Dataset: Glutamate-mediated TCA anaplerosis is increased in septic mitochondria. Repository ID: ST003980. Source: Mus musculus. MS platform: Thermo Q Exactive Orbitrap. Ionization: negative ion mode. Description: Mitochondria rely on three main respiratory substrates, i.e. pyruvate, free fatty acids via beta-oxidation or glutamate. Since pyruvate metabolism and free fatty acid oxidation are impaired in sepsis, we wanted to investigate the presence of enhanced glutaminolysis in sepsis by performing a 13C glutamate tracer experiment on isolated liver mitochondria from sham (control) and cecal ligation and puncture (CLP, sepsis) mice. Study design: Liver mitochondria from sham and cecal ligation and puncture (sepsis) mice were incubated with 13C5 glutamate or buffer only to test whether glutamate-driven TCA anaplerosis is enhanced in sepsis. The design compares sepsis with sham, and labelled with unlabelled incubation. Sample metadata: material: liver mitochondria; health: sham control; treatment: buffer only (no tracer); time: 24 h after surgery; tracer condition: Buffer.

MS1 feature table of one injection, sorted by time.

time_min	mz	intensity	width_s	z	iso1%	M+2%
0.77	116.929	4.4e6	2	-	-	-
0.77	75.009	2.0e6	2	-	-	-
0.77	115.921	1.7e6	3	-	-	-
0.77	103.921	1.0e6	2	-	-	-
0.77	99.926	1.0e6	2	-	-	-
0.77	88.004	9.7e5	2	-	-	-
0.77	96.960	8.6e5	2	-	-	-
0.77	105.020	4.8e5	2	-	-	-
0.77	113.000	4.1e5	2	-	-	-
0.77	102.020	2.7e5	2	-	-	-
0.79	179.015	3.9e6	8	1	5	1
0.79	221.026	2.9e6	8	1	6	-
0.79	139.000	1.4e6	2	-	-	-
0.79	166.995	7.5e5	2	-	-	-
0.79	161.046	7.1e5	9	-	-	-
0.79	140.995	5.7e5	2	-	-	-
0.79	207.010	5.4e5	8	1	5	-
0.79	164.999	5.1e5	7	-	-	-
0.79	125.025	4.4e5	2	-	-	-
0.79	159.030	3.5e5	12	-	-	-
0.79	258.988	2.8e5	2	-	-	-
0.79	137.004	2.8e5	2	-	-	-
0.79	112.052	2.3e5	14	-	-	-
0.79	192.994	2.2e5	6	-	-	-
0.83	195.812	2.2e5	4	-	-	-
0.86	160.843	2.6e5	4	-	-	-
0.86	197.809	2.6e5	4	-	-	-
0.87	162.840	2.5e5	4	-	-	-
0.87	256.993	2.5e5	7	-	-	-
0.88	187.011	6.0e5	6	1	5	-
0.89	105.038	8.5e5	23	-	-	-
0.90	156.044	3.1e5	2	-	-	-
0.91	156.991	1.9e6	2	-	-	-
0.91	162.036	6.5e5	28	-	-	-
0.91	233.000	3.9e5	7	-	-	-
0.91	204.047	2.9e5	27	-	-	-
0.91	182.042	2.5e5	26	-	-	-
0.91	294.053	1.9e5	20	-	-	-
0.92	166.073	1.5e6	16	1	6	-
0.92	265.100	1.3e6	12	1	8	-
